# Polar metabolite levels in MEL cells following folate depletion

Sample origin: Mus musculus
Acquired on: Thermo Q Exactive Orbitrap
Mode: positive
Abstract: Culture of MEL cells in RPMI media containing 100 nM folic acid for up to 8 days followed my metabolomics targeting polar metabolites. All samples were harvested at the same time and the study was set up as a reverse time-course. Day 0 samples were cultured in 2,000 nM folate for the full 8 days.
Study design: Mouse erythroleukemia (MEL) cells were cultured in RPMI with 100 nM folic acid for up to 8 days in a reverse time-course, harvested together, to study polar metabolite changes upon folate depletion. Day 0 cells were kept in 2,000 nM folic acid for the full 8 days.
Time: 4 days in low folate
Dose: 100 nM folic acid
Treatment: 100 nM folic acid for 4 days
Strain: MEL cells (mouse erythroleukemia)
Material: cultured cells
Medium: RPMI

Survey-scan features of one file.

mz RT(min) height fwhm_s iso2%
260.131 1.91 1.3e5 6 -
400.305 1.91 1.2e5 13 -
424.305 1.91 1.1e5 9 -
302.196 1.91 1.1e5 9 -
371.290 1.92 5.2e4 7 -
300.216 1.94 6.2e5 7 -
82.956 1.94 3.8e5 20 -
608.385 1.94 2.6e5 13 -
483.328 1.94 2.4e5 14 -
360.201 1.94 2.4e5 7 -
266.196 1.94 2.4e5 4 -
258.243 1.94 2.2e5 10 -
481.312 1.94 2.1e5 17 -
464.283 1.94 1.9e5 10 -
270.206 1.94 1.8e5 9 -
280.175 1.94 1.6e5 7 -
318.227 1.94 1.5e5 6 -
332.170 1.94 1.3e5 6 -
496.302 1.94 1.3e5 14 -
346.222 1.94 1.3e5 9 -
269.211 1.94 1.1e5 9 -
426.342 1.94 1.1e5 16 -
313.237 1.94 1.0e5 6 -
342.227 1.94 1.0e5 7 -
326.232 1.94 9.9e4 6 -
314.232 1.94 9.9e4 9 -
398.290 1.94 9.9e4 9 -
304.248 1.94 9.7e4 6 -
262.165 1.94 4.0e5 9 -
255.159 1.94 1.5e5 9 -
534.295 1.94 5.6e4 14 -
331.247 1.94 5.2e4 10 -
518.321 1.96 5.7e5 16 -
234.133 1.96 4.8e5 9 -
370.306 1.96 3.9e5 10 -
564.358 1.96 3.7e5 11 -
331.204 1.96 3.3e5 9 -
517.330 1.96 2.2e5 13 -
371.326 1.96 2.2e5 11 -
440.313 1.96 1.9e5 13 -
328.321 1.96 1.8e5 13 -
213.185 1.96 1.8e5 9 -
259.238 1.96 1.7e5 23 -
504.342 1.96 1.6e5 13 -
244.227 1.96 1.5e5 7 -
290.196 1.96 1.5e5 19 -
254.211 1.96 1.5e5 9 -
315.264 1.96 1.4e5 4 -
311.233 1.96 1.2e5 6 -
356.279 1.96 1.0e5 7 -
356.291 1.96 1.0e5 4 -
331.340 1.96 1.0e5 10 -
271.226 1.96 9.9e4 4 -
283.190 1.96 9.7e4 3 -
276.138 1.97 1.9e5 7 -
212.201 1.99 3.9e5 11 -
365.300 1.99 2.6e5 13 -
317.279 1.99 2.2e5 14 -
195.174 1.99 2.0e5 7 -
296.243 1.99 1.7e5 7 -
500.304 1.99 1.4e5 10 -
274.201 1.99 1.3e5 11 -
380.279 1.99 1.1e5 13 -
324.165 1.99 9.8e4 7 -
452.313 1.99 9.7e4 9 -
317.189 1.99 8.7e4 4 -
410.374 1.99 8.6e4 4 -
273.135 1.99 1.9e5 9 -
454.328 1.99 5.3e4 16 -
352.196 1.99 5.2e4 7 -
261.253 2.01 6.6e5 9 -
220.133 2.01 6.4e5 10 -
204.105 2.01 5.3e5 6 -
282.279 2.01 2.9e5 21 -
477.310 2.01 1.8e5 10 -
155.107 2.01 1.7e5 13 -
116.053 2.01 1.7e5 16 -
265.191 2.01 1.6e5 6 -
301.285 2.01 1.5e5 9 -
318.191 2.01 1.4e5 9 -
144.927 2.01 1.3e5 6 -
303.300 2.01 1.3e5 9 -
286.201 2.01 1.1e5 4 -
478.332 2.01 1.0e5 6 -
284.170 2.01 9.3e4 4 -
298.186 2.01 9.2e4 4 -
516.305 2.01 5.9e4 17 -
242.175 2.03 5.0e5 10 -
287.233 2.03 3.6e5 7 -
440.277 2.03 3.3e5 13 -
257.222 2.03 2.6e5 11 -
166.050 2.03 2.3e5 9 -
229.199 2.03 2.1e5 261 -
208.169 2.03 1.7e5 9 -
694.563 2.03 1.5e5 7 -
390.285 2.03 1.3e5 9 -
304.211 2.03 1.2e5 6 -
397.271 2.03 1.2e5 14 -
258.206 2.03 1.2e5 4 -
294.227 2.03 9.8e4 4 -
